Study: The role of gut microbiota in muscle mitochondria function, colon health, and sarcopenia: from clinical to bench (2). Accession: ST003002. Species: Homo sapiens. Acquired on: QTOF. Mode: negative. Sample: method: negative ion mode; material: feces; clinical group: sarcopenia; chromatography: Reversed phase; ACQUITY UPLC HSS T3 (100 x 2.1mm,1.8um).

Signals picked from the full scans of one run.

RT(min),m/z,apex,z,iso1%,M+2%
8.89,331.203,1.6e3,-,-,-
8.89,477.228,6.6e2,-,-,-
8.89,333.201,5.3e2,-,-,-
8.89,284.931,4.0e2,-,-,-
8.90,380.204,6.0e2,-,-,-
8.90,377.230,5.7e2,-,-,-
8.90,540.223,5.3e2,-,-,-
8.90,277.217,3.7e2,-,-,-
8.90,555.171,2.7e2,-,-,-
8.91,197.155,4.7e2,-,-,-
8.91,495.276,3.4e2,-,-,-
8.92,198.907,2.9e2,-,-,-
8.94,211.947,4.1e2,-,-,-
8.94,102.924,3.3e2,-,-,-
8.95,219.844,2.7e2,-,-,-
8.96,192.958,2.8e2,-,-,-
8.98,226.977,3.2e2,-,-,-
8.99,578.216,3.7e2,-,-,-
8.99,212.911,3.1e2,-,-,-
9.00,141.017,9.3e2,-,-,-
9.00,210.949,4.9e2,-,-,-
9.02,243.195,4.1e2,-,-,-
9.03,160.936,3.3e2,-,-,-
9.04,199.170,1.7e3,-,-,-
9.04,436.282,7.0e2,-,-,-
9.05,455.300,7.2e2,-,-,-
9.05,458.275,4.7e2,-,-,-
9.05,255.196,4.4e2,-,-,-
9.05,114.949,4.2e2,-,-,-
9.06,257.211,1.2e3,-,-,-
9.06,431.256,8.0e2,-,-,-
9.06,101.002,5.0e2,-,-,-
9.07,466.294,4.4e2,-,-,-
9.07,580.359,4.3e2,-,-,-
9.09,492.290,6.1e2,-,-,-
9.09,583.334,2.9e2,-,-,-
9.09,529.220,1.1e3,1,34,-
9.10,514.272,4.8e2,-,-,-
9.11,321.242,9.8e2,-,-,-
9.13,199.902,3.2e2,-,-,-
9.14,211.170,4.0e2,-,-,-
9.14,293.211,7.1e2,-,-,-
9.16,499.306,3.0e2,-,-,-
9.16,247.169,2.9e2,-,-,-
9.18,160.936,3.3e2,-,-,-
9.23,197.962,5.5e2,-,-,-
9.24,379.245,1.6e3,-,-,-
9.25,433.216,5.2e2,-,-,-
9.26,185.118,1.2e3,-,-,-
9.26,103.977,8.5e2,-,-,-
9.26,355.201,8.1e2,-,-,-
9.26,617.474,5.7e2,-,-,-
9.26,437.160,4.2e2,-,-,-
9.26,458.083,4.1e2,-,-,-
9.27,101.925,3.6e2,-,-,-
9.27,983.990,2.7e2,-,-,-
9.28,119.946,3.0e2,-,-,-
9.28,201.802,2.8e2,-,-,-
9.28,612.893,2.5e2,-,-,-
9.28,383.254,8.4e2,-,-,-
9.28,358.233,4.9e2,-,-,-
9.28,380.249,3.8e2,-,-,-
9.28,428.173,3.3e2,-,-,-
9.29,380.279,1.6e3,-,-,-
9.29,406.262,1.1e3,-,-,-
9.29,411.266,4.6e2,-,-,-
9.29,212.911,4.1e2,-,-,-
9.30,462.297,1.3e3,1,28,-
9.30,328.248,1.1e3,-,-,-
9.30,391.244,5.2e2,-,-,-
9.33,239.066,3.1e2,-,-,-
9.33,247.170,9.3e2,-,-,-
9.35,571.335,9.3e2,-,-,-
9.35,568.360,7.0e2,-,-,-
9.35,494.322,2.7e2,-,-,-
9.36,544.316,4.6e2,-,-,-
9.36,626.273,4.1e2,-,-,-
9.36,223.170,3.3e2,-,-,-
9.37,160.936,2.6e2,-,-,-
9.38,269.212,5.7e2,-,-,-
9.39,456.259,3.1e2,-,-,-
9.41,59.015,1.4e3,-,-,-
9.44,201.025,3.8e2,-,-,-
9.47,82.954,2.8e2,-,-,-
9.48,983.990,3.0e2,-,-,-
9.48,201.802,2.3e2,-,-,-
9.49,201.906,6.4e2,-,-,-
9.49,216.880,2.8e2,-,-,-
9.50,213.186,1.3e3,-,-,-
9.51,119.947,3.8e2,-,-,-
9.51,114.990,2.5e2,-,-,-
9.53,211.170,6.6e2,-,-,-
9.54,146.966,1.4e3,-,-,-
9.54,295.191,3.6e2,-,-,-
9.54,199.851,2.8e2,-,-,-
9.55,82.954,3.3e2,-,-,-
9.57,281.172,5.5e2,-,-,-
9.59,205.159,1.7e3,-,-,-
9.59,253.793,4.8e2,-,-,-
9.60,257.212,4.8e2,-,-,-
